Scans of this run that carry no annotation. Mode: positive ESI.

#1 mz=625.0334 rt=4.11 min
Tall, >50%	622.0289
Medium, 10-50%	540.0056, 623.0316
Short, <10%	393.9703, 455.9870, 475.9924, 477.9891, 558.0165

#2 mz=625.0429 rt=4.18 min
Tall, >50%	622.0287
Medium, 10-50%	540.0056, 623.0318
Short, <10%	393.9690, 455.9878, 475.9936, 477.9881, 558.0162

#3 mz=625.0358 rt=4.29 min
Tall, >50%	622.0290
Medium, 10-50%	540.0055, 623.0323
Short, <10%	393.9713, 475.9932, 477.9893, 558.0163

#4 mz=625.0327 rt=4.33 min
Tall, >50%	622.0294
Medium, 10-50%	540.0056, 623.0321
Short, <10%	393.9697, 455.9869, 475.9941, 477.9887, 558.0170

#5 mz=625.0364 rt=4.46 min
Tall, >50%	622.0290
Medium, 10-50%	540.0058, 623.0322
Short, <10%	393.9710, 455.9866, 475.9948, 477.9893, 558.0162

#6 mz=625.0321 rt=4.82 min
Tall, >50%	622.0289
Medium, 10-50%	540.0059, 623.0318
Short, <10%	393.9712, 475.9942, 477.9892, 558.0158

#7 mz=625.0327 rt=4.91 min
Tall, >50%	622.0287
Medium, 10-50%	540.0063, 623.0323
Short, <10%	393.9706, 455.9867, 475.9930, 477.9901, 558.0176

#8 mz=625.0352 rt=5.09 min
Tall, >50%	622.0291
Medium, 10-50%	540.0061, 623.0323
Short, <10%	393.9695, 475.9940, 477.9886, 558.0176

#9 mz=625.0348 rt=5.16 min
Tall, >50%	622.0294
Medium, 10-50%	540.0055, 623.0323
Short, <10%	393.9698, 413.9753, 455.9876, 475.9951, 477.9893, 558.0159

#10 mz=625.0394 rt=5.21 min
Tall, >50%	622.0291
Medium, 10-50%	540.0061, 623.0324
Short, <10%	393.9708, 475.9932, 477.9880, 558.0171

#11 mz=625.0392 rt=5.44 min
Tall, >50%	622.0289
Medium, 10-50%	540.0059, 623.0320
Short, <10%	393.9697, 455.9857, 475.9936, 477.9890, 558.0151

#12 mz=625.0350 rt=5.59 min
Tall, >50%	622.0286
Medium, 10-50%	540.0066, 623.0308
Short, <10%	393.9694, 455.9876, 475.9940, 477.9887, 558.0176

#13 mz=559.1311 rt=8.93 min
Tall, >50%	559.1308
Short, <10%	85.7954

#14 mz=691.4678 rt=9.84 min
Tall, >50%	184.0731
Medium, 10-50%	549.4874, 550.4905, 633.5082
Short, <10%	634.5137

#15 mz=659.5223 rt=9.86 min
Tall, >50%	659.5197
Medium, 10-50%	355.2852
Short, <10%	356.2870, 377.2641, 437.3575, 459.3473, 521.4553

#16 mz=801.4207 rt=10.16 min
Tall, >50%	633.5060
Medium, 10-50%	184.0717, 523.4698, 634.5099, 659.5251
Short, <10%	524.4757, 545.4518, 635.5099, 660.5235, 661.5304

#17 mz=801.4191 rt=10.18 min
Tall, >50%	633.5055
Medium, 10-50%	184.0728, 634.5093, 635.5132, 659.5191, 660.5250
Short, <10%	355.2827, 377.2697, 383.3170, 523.4764

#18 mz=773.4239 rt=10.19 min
Tall, >50%	184.0726
Medium, 10-50%	633.5066, 634.5131
Short, <10%	185.0756, 635.5119, 659.5172

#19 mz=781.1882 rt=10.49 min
Tall, >50%	184.0726, 781.1876
Medium, 10-50%	633.5040
Short, <10%	173.0746, 225.0411, 285.0080, 299.0631, 357.0697, 659.5266, 660.5295

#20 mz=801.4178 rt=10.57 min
Tall, >50%	633.5052, 659.5203
Medium, 10-50%	634.5067, 660.5225
Short, <10%	184.0758, 355.2794, 377.2751, 635.5258, 661.5222

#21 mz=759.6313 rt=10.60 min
Tall, >50%	184.0735
Medium, 10-50%	757.5928
Short, <10%	164.0055, 185.0750, 633.4905, 756.5611

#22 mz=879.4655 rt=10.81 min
Tall, >50%	711.5527, 712.5552
Medium, 10-50%	215.9978, 713.5660
Short, <10%	173.9888, 645.5453, 685.5320, 686.5412

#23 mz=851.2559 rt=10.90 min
Tall, >50%	355.0687, 685.5384
Medium, 10-50%	285.0064, 356.0682, 359.0261, 371.1017, 429.0916, 686.5411, 711.5537, 712.5591

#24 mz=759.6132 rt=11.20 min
Tall, >50%	759.6118
Medium, 10-50%	184.0717, 321.2416, 619.5270, 757.5979
Short, <10%	503.3758, 587.4648, 620.5276, 756.5282, 757.0294

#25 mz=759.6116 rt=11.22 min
Tall, >50%	759.6126
Medium, 10-50%	184.0715, 321.2399, 757.5955
Short, <10%	293.2067, 475.3340, 503.3769, 615.4973, 619.5283, 620.5370

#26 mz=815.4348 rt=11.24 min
Tall, >50%	647.5252
Medium, 10-50%	173.9882, 215.9983, 645.5429, 646.5504, 648.5244
Short, <10%	391.2771, 649.5241, 811.6437, 812.6369

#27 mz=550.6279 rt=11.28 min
Tall, >50%	550.6290
Short, <10%	173.9875, 298.3472

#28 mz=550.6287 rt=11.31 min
Tall, >50%	550.6292

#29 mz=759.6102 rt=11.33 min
Tall, >50%	759.6101
Medium, 10-50%	184.0729, 321.2399, 757.5934
Short, <10%	135.0029, 293.2121, 322.2422, 475.3437, 643.5193, 645.5361

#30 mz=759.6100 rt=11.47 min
Tall, >50%	759.6108
Medium, 10-50%	184.0730, 321.2392, 699.5451
Short, <10%	135.0014, 323.2478, 503.3713, 647.5178, 673.5274, 757.6023

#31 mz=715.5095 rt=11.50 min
Tall, >50%	647.5240, 648.5263
Medium, 10-50%	649.5257
Short, <10%	369.2992, 383.3151, 405.2961, 537.4825, 559.4832, 712.5554

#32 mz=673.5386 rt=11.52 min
Tall, >50%	673.5373
Short, <10%	369.3037, 370.3023, 391.2812, 409.3308, 431.3184, 563.5060, 564.5104, 585.4869

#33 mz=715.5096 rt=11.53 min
Tall, >50%	647.5226
Medium, 10-50%	648.5250, 649.5235
Short, <10%	383.3164, 391.2866, 537.4886

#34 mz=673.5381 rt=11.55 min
Tall, >50%	673.5357
Medium, 10-50%	369.2994, 409.3333, 563.5042
Short, <10%	396.3181, 431.3122, 564.5067, 585.4899, 670.4235, 671.5870

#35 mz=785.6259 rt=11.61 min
Tall, >50%	785.6268
Short, <10%	184.0739, 319.2267, 647.5258, 783.5844

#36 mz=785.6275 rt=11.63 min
Tall, >50%	785.6279
Medium, 10-50%	184.0747, 319.2263, 648.5190, 783.6094
Short, <10%	146.9844, 321.2372

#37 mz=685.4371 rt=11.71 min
Tall, >50%	685.4370

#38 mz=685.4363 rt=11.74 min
Tall, >50%	685.4360

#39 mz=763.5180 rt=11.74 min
Tall, >50%	101.0711, 761.6273
Medium, 10-50%	184.0733, 699.5474, 760.6089
Short, <10%	102.0740, 321.2421, 759.6083

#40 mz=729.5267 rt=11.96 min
Tall, >50%	661.5393
Medium, 10-50%	662.5425, 663.5458, 685.4344
Short, <10%	90.9766, 383.3172, 405.2968, 411.3490, 468.4135, 686.4443

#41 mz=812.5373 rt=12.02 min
Tall, >50%	661.5378
Medium, 10-50%	662.5411, 687.5519, 688.5538
Short, <10%	173.0753, 319.2260, 320.2326, 663.5429, 743.6208, 745.6360

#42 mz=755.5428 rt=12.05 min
Tall, >50%	687.5540, 688.5579
Medium, 10-50%	689.5587
Short, <10%	599.5055

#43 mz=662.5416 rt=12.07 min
Tall, >50%	662.5419
Medium, 10-50%	383.3192, 405.2973, 411.3477, 523.4731
Short, <10%	384.3191, 433.3276, 524.4716, 545.4586, 546.4623

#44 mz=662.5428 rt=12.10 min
Tall, >50%	662.5416
Medium, 10-50%	383.3147, 405.2965, 411.3454, 433.3261, 523.4705, 545.4560
Short, <10%	355.2856, 384.3210, 524.4807

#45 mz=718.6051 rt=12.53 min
Tall, >50%	715.5752, 718.6046
Medium, 10-50%	439.3777, 440.3827, 461.3632, 716.5840

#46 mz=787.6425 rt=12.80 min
Tall, >50%	787.6442
Medium, 10-50%	321.2394, 717.5992, 718.6009
Short, <10%	467.4118, 531.3996, 559.4312, 615.4976, 785.6226

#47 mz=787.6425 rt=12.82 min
Tall, >50%	787.6442
Medium, 10-50%	321.2412, 717.6004, 718.6018
Short, <10%	322.2463, 531.4157, 615.4955, 785.6442

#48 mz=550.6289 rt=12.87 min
Tall, >50%	550.6284
Short, <10%	298.3429

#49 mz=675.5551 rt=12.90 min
Tall, >50%	675.5551
Short, <10%	397.3246, 566.5201, 587.4987, 673.4559

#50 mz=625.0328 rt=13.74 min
Tall, >50%	622.0289
Medium, 10-50%	540.0057, 623.0314
Short, <10%	393.9706, 475.9928, 477.9884, 558.0148

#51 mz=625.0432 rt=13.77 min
Tall, >50%	622.0291
Medium, 10-50%	540.0055, 623.0319
Short, <10%	393.9711, 455.9874, 475.9935, 477.9892, 558.0162

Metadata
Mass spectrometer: maXis
Run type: blank
Method: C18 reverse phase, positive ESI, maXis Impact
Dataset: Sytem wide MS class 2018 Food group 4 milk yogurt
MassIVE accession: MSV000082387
